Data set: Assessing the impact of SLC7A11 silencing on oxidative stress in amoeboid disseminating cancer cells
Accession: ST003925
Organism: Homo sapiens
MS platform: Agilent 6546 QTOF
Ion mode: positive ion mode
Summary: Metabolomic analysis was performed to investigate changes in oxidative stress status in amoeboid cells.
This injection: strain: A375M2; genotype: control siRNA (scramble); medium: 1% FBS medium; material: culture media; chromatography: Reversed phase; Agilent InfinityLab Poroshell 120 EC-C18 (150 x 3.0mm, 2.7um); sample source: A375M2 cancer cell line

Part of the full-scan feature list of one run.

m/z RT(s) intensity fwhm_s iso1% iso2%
927.665 9 6.3e3 5 - -
288.920 10 1.1e4 3 - -
282.903 11 1.5e4 4 - -
574.458 11 1.3e4 4 - -
339.372 12 2.5e4 5 22 -
474.831 12 1.0e4 4 - -
328.896 12 9.3e3 6 - -
599.362 12 6.3e3 7 57 -
534.383 12 6.1e3 5 - -
198.939 13 4.5e4 5 16 17
140.916 13 2.7e4 6 - -
110.008 13 2.0e4 10 - -
344.873 13 1.7e4 5 - -
143.996 13 1.6e4 14 - -
128.019 13 1.2e4 9 - -
458.852 13 6.8e3 4 - -
355.366 13 6.4e3 4 - -
162.972 14 8.2e3 7 - -
140.001 15 1.1e4 22 - -
186.006 18 1.1e4 16 - -
627.647 19 8.2e3 16 45 -
136.930 21 2.3e4 7 - -
126.127 26 4.7e4 10 9 -
143.153 26 1.0e4 11 - -
120.935 27 2.2e4 7 - -
160.180 27 1.9e4 10 16 -
204.887 27 9.4e3 9 - -
124.086 30 9.9e3 13 - -
288.840 31 7.6e3 6 - -
174.877 33 8.1e3 25 - -
298.868 34 2.5e4 16 - -
101.949 35 2.9e4 6 - -
117.930 35 1.7e4 20 - -
252.863 35 9.4e3 16 - -
282.891 36 8.8e3 18 - -
126.935 37 1.6e4 17 - -
450.807 37 9.2e3 17 - -
118.946 37 9.0e3 22 - -
233.890 37 7.2e3 15 - -
218.909 39 7.5e3 25 - -
456.824 39 6.6e3 18 - -
236.898 40 3.7e4 19 - -
214.926 40 1.8e4 36 - -
102.925 41 3.8e4 39 - -
428.826 41 2.9e4 25 - -
116.940 42 3.3e4 28 - -
218.888 42 7.5e3 22 - -
434.842 43 1.2e4 23 - -
626.768 43 7.2e3 24 - -
206.928 43 6.6e3 13 - -
604.789 44 1.1e4 27 - -
410.815 44 7.4e3 25 - -
314.877 45 9.9e3 19 - -
226.896 45 7.9e3 21 - -
414.838 46 3.2e4 18 - -
412.860 46 2.8e4 25 - -
200.928 46 2.1e4 20 - -
302.890 46 1.5e4 24 - -
239.965 46 1.2e4 28 - -
196.916 47 1.4e4 17 - -
207.922 47 1.2e4 18 - -
420.853 47 1.1e4 18 - -
612.780 47 8.1e3 18 - -
306.888 47 6.8e3 17 - -
246.933 49 4.0e4 18 4 -
198.917 49 1.2e4 20 - -
278.904 49 1.2e4 18 - -
103.955 49 6.8e3 16 - -
443.790 49 6.2e3 25 - -
228.922 50 1.1e4 19 - -
610.804 50 9.7e3 24 - -
596.815 50 7.1e3 18 - -
218.938 51 4.0e4 18 - -
398.872 51 2.7e4 18 - -
590.800 51 2.1e4 20 - -
396.827 51 8.3e3 20 - -
358.880 52 1.1e4 23 - -
788.741 52 6.8e3 18 - -
427.825 53 7.0e3 22 - -
394.849 53 6.2e3 26 - -
766.763 54 1.2e4 20 - -
574.833 56 1.5e4 22 - -
780.750 56 1.1e4 16 - -
786.765 56 7.1e3 21 - -
962.725 57 6.5e3 9 - -
619.753 57 6.1e3 26 - -
126.054 58 1.4e4 38 - -
750.795 58 9.5e3 21 - -
531.404 58 7.5e3 21 50 -
942.726 59 8.1e3 25 - -
552.854 61 4.9e4 33 8 5
922.004 61 3.0e4 106 - -
1118.689 63 1.0e4 30 - -
926.759 63 9.2e3 29 - -
176.979 64 3.9e4 9 - -
728.816 64 1.9e4 31 10 8
904.780 64 1.7e4 24 14 9
1102.719 64 7.7e3 46 32 20
1080.741 65 1.8e4 22 14 -
1430.711 65 6.3e3 4 - -
902.800 68 2.6e4 39 13 -
581.807 68 2.4e4 33 9 -
405.844 68 1.4e4 54 19 -
757.768 68 8.5e3 27 - -
1468.658 68 7.9e3 11 27 -
1452.668 69 1.0e4 35 19 41
1430.688 69 9.3e3 23 22 23
528.896 70 2.6e4 27 6 6
1078.763 70 2.5e4 34 15 -
1270.692 70 1.2e4 28 - -
1056.783 70 9.3e3 27 13 -
1109.694 70 8.1e3 25 20 -
933.732 70 6.8e3 22 - -
1446.655 70 6.3e3 31 - -
918.767 71 2.7e4 41 - -
880.820 71 1.1e4 30 - -
1232.746 71 7.4e3 25 - -
726.838 72 3.7e4 34 - -
1094.730 72 2.3e4 35 - -
704.858 72 1.4e4 28 - -
110.939 72 8.9e3 45 - -
1606.649 72 6.1e3 23 - -
728.834 73 7.2e3 14 - -
904.802 73 6.5e3 8 - -
160.964 74 9.6e3 44 - -
158.968 75 4.4e4 58 - -
1254.726 75 1.8e4 29 16 12
742.805 76 4.0e4 50 - -
198.961 76 2.0e4 55 - -
159.963 76 1.0e4 45 - -
1292.672 77 1.9e4 42 - -
568.845 77 6.8e3 68 - -
1276.706 78 1.4e4 40 19 -
1100.743 80 1.7e4 48 17 -
1468.634 81 9.9e3 43 - -
1644.595 81 6.3e3 35 - -
567.846 81 6.3e3 61 - -
1116.709 82 2.0e4 56 16 -
1452.690 82 7.4e3 6 - -
923.006 84 8.1e3 98 - -
1308.638 84 8.0e3 51 26 26
252.142 86 1.5e4 115 - -
375.903 86 1.1e4 76 - -
956.728 86 7.9e3 5 - -
1298.685 91 7.0e3 55 - -
924.782 93 1.7e4 57 - -
1132.677 93 9.9e3 62 - -
551.867 94 6.6e3 54 - -
770.807 94 6.4e3 15 - -
1122.725 95 8.0e3 38 - -
572.857 96 2.2e4 71 - -
211.143 96 1.0e4 126 20 -
940.747 97 1.9e4 67 14 -
1314.653 97 8.9e3 48 - -
1138.690 98 9.2e3 53 - -
1490.616 98 6.5e3 44 28 -
356.891 99 1.1e4 97 - -
1138.710 99 6.4e3 8 - -
748.819 102 1.7e4 67 - -
956.714 103 1.2e4 62 - -
946.763 103 8.5e3 48 - -
764.785 104 2.5e4 84 - -
396.895 105 2.6e4 64 - -
594.838 106 9.5e3 64 - -
372.869 110 2.9e4 104 - -
962.728 110 9.9e3 49 25 -
121.050 111 4.1e4 77 - -
770.800 111 7.9e3 54 - -
354.859 111 6.2e3 83 - -
392.882 112 7.5e3 91 - -
786.767 114 1.2e4 62 - -
1154.654 114 7.6e3 43 - -
780.752 115 1.4e4 74 - -
984.709 116 6.7e3 33 - -
220.934 118 3.9e4 72 - -
588.823 119 3.4e4 77 - -
202.923 122 1.5e4 65 - -
123.054 123 8.0e3 77 - -
394.872 126 7.1e3 94 - -
444.798 126 6.2e3 15 - -
766.764 126 6.2e3 67 - -
984.710 127 6.3e3 25 - -
182.926 127 6.2e3 69 - -
978.692 128 7.4e3 55 - -
406.852 130 1.4e4 61 - -
412.860 135 4.5e4 62 7 -
212.879 135 9.4e3 55 - -
444.799 136 7.1e3 35 - -
604.789 137 1.8e4 61 - -
610.804 138 1.5e4 57 - -
418.877 138 1.1e4 64 - -
398.873 139 9.2e3 67 - -
632.786 140 7.3e3 45 - -
321.873 141 6.5e3 9 - -
396.891 143 1.1e4 19 - -
394.849 143 8.8e3 57 - -
824.714 143 6.9e3 35 - -
818.698 143 6.7e3 30 - -
394.873 144 6.8e3 10 - -
434.843 145 1.8e4 44 - -
230.889 145 1.3e4 48 - -
802.731 145 8.5e3 61 18 27
626.770 147 1.0e4 48 - -
456.825 147 7.7e3 32 - -
278.905 152 7.2e3 39 - -
242.915 152 7.2e3 37 - -
218.938 153 1.9e4 56 - -
648.753 153 6.3e3 17 - -
246.933 154 1.4e4 50 - -
414.840 155 1.0e4 43 - -
409.202 155 8.5e3 9 - -
300.644 156 7.5e3 10 - -
291.638 156 6.7e3 8 - -
176.091 157 4.2e4 11 12 -
614.295 157 1.4e4 6 31 -
439.212 157 1.4e4 7 - -
200.928 157 1.0e4 61 - -
218.888 158 9.6e3 37 - -
685.277 158 7.4e3 4 - -
510.194 158 7.1e3 5 - -
776.244 158 6.5e3 7 - -
236.899 160 4.4e4 33 - -
180.929 160 3.2e4 84 - -
410.816 160 1.6e4 36 - -
642.735 160 1.0e4 10 - -
450.809 160 9.7e3 33 - -
136.930 160 9.5e3 74 - -
197.923 160 7.7e3 41 - -
413.849 160 6.8e3 33 - -
258.881 160 6.5e3 26 - -
224.885 161 2.2e4 5 - -
185.892 161 1.8e4 4 - -
233.890 161 1.7e4 5 - -
225.901 161 1.6e4 6 - -
340.845 161 1.6e4 9 - -
216.897 161 1.5e4 5 - -
239.965 161 1.4e4 49 - -
102.942 161 1.3e4 77 - -
226.896 161 7.3e3 7 - -
117.930 162 4.4e4 6 - -
109.942 162 2.8e4 6 - -
126.936 162 2.3e4 8 - -
100.963 162 2.2e4 7 - -
244.875 162 1.5e4 6 - -
302.890 162 1.4e4 12 - -
512.777 162 1.3e4 6 - -
466.773 162 1.1e4 10 - -
320.851 162 9.8e3 7 - -
359.818 162 8.2e3 5 - -
458.782 162 7.4e3 6 - -
174.877 163 4.6e4 7 - -
382.821 163 2.0e4 12 - -
145.909 163 2.0e4 12 - -
236.886 163 1.6e4 15 - -
168.911 163 1.4e4 6 - -
160.923 163 1.2e4 9 - -
263.848 163 8.4e3 7 - -
158.899 163 8.3e3 14 - -
309.854 163 8.0e3 7 - -
302.862 163 7.8e3 11 - -
137.920 163 7.6e3 13 - -
317.843 163 6.9e3 6 - -
385.817 163 6.3e3 12 - -
280.858 163 6.3e3 12 - -
110.008 164 4.4e4 13 - -
202.899 164 2.8e4 12 - -
210.887 164 2.4e4 11 - -
366.843 164 1.7e4 13 31 23
275.866 164 1.6e4 11 - -
320.838 164 1.2e4 13 - -
336.815 164 1.1e4 10 - -
496.801 164 9.4e3 17 - -
374.832 164 7.6e3 7 - -
111.009 164 7.3e3 13 - -
328.827 164 6.5e3 8 - -
450.795 165 1.5e4 11 33 25
112.005 165 7.9e3 13 - -
580.752 165 7.0e3 11 - -
203.898 165 6.8e3 10 - -
350.866 165 6.3e3 13 - -
218.909 166 3.0e4 12 - -
324.868 166 1.3e4 13 - -
268.876 166 6.7e3 11 - -
170.927 167 4.1e4 10 - -
474.831 167 3.8e4 10 14 10
267.877 167 2.1e4 12 - -
572.832 167 2.0e4 9 44 32
332.856 167 1.4e4 14 37 -
144.909 167 9.5e3 11 - -
300.901 167 7.4e3 11 - -
718.766 167 7.4e3 8 - -
328.896 168 4.8e4 11 20 18
183.962 168 3.1e4 10 - -
588.810 168 2.0e4 9 25 29
204.097 168 1.6e4 12 - -
604.788 168 1.3e4 8 - -
443.877 168 1.2e4 10 - -
444.874 168 1.1e4 10 25 27
127.909 168 1.1e4 11 - -
186.922 168 9.8e3 11 - -
702.789 168 9.4e3 9 41 51
564.775 168 7.6e3 11 40 -
112.921 168 7.5e3 12 - -
389.846 168 6.7e3 11 50 -
202.931 169 1.0e4 11 - -
434.818 169 9.5e3 12 41 -
316.878 169 8.9e3 10 - -
414.881 169 8.6e3 10 - -
426.899 169 7.7e3 10 - -
158.927 169 7.7e3 11 - -
368.875 169 6.9e3 9 - -
314.916 169 6.2e3 8 - -
124.939 170 3.5e4 11 16 -
198.948 170 2.7e4 12 - -
266.914 170 1.5e4 13 - -
259.889 170 1.4e4 13 44 -
110.959 170 1.3e4 11 - -
140.969 170 1.0e4 6 - -
194.910 170 1.0e4 13 - -
556.855 170 8.0e3 8 58 64
397.835 170 7.4e3 10 - -
108.961 171 4.7e4 10 - -
246.118 171 4.2e4 11 16 -
184.959 171 3.4e4 10 17 11
442.876 171 3.2e4 10 - -
138.972 171 2.1e4 10 - -
312.918 171 1.5e4 10 - -
109.962 171 1.3e4 10 - -
407.186 171 1.3e4 21 - -
182.970 171 1.0e4 11 - -
352.898 171 8.2e3 9 35 41
282.903 171 7.8e3 5 - -
186.086 171 6.7e3 11 - -
251.900 171 6.2e3 10 - -
582.270 172 3.9e4 9 26 9
154.949 172 1.7e4 11 - -
238.918 172 7.1e3 10 - -
139.973 172 6.8e3 10 - -
185.059 173 2.2e4 4 - -
130.085 173 1.9e4 5 - -
170.944 173 7.4e3 12 - -
204.895 174 3.2e4 4 - -
176.883 174 2.1e4 4 - -
334.852 174 2.1e4 3 - -
350.830 174 2.0e4 4 - -
136.921 174 1.5e4 4 - -
160.906 174 1.4e4 3 - -
318.875 174 1.2e4 3 - -
188.917 174 7.3e3 8 - -
288.859 174 7.2e3 4 - -
147.112 175 1.0e4 4 - -
414.813 175 6.8e3 5 - -
356.846 175 6.5e3 4 - -
300.833 176 2.8e4 4 - -
368.820 176 1.8e4 4 - -
226.889 176 1.2e4 4 - -
306.850 177 3.2e4 4 - -
294.877 178 7.0e3 6 - -
326.868 178 6.3e3 4 - -
221.123 179 1.5e4 4 - -
570.270 179 9.9e3 5 - -
226.950 180 3.6e4 4 - -
327.050 180 2.5e4 4 - -
288.920 180 1.9e4 4 - -
186.911 180 1.8e4 5 - -
164.929 180 1.6e4 7 - -
220.933 180 1.0e4 4 - -
207.049 180 9.1e3 4 - -
158.963 180 7.1e3 4 - -
177.060 180 7.0e3 4 - -
216.921 181 1.4e4 3 - -
221.017 188 1.2e4 3 - -
614.296 188 1.0e4 5 24 -
280.090 189 2.6e4 4 - -
219.081 189 2.4e4 5 - -
164.028 190 1.9e4 5 - -
283.068 190 1.9e4 4 17 -
197.100 190 6.9e3 4 - -
104.991 191 8.7e3 4 - -
214.005 192 7.4e3 16 - -
261.086 193 1.8e4 6 - -
175.118 193 9.6e3 22 - -
205.067 194 1.5e4 9 13 -
140.067 196 1.1e4 6 14 -
685.278 197 2.1e4 6 37 13
707.260 197 9.0e3 5 38 -
510.195 197 9.0e3 6 28 -
169.057 197 7.6e3 17 - -
176.091 198 1.1e4 9 - -
169.058 198 8.2e3 16 - -
137.070 200 1.4e4 8 12 -
263.145 200 1.3e4 9 12 -
306.060 200 1.2e4 6 14 -
328.042 200 9.4e3 6 - -
162.112 201 4.0e4 7 9 -
113.029 201 2.7e4 6 10 6
570.220 201 1.4e4 6 20 -
265.110 201 1.4e4 5 16 -
203.014 201 1.3e4 6 - -
102.091 201 1.0e4 8 - -
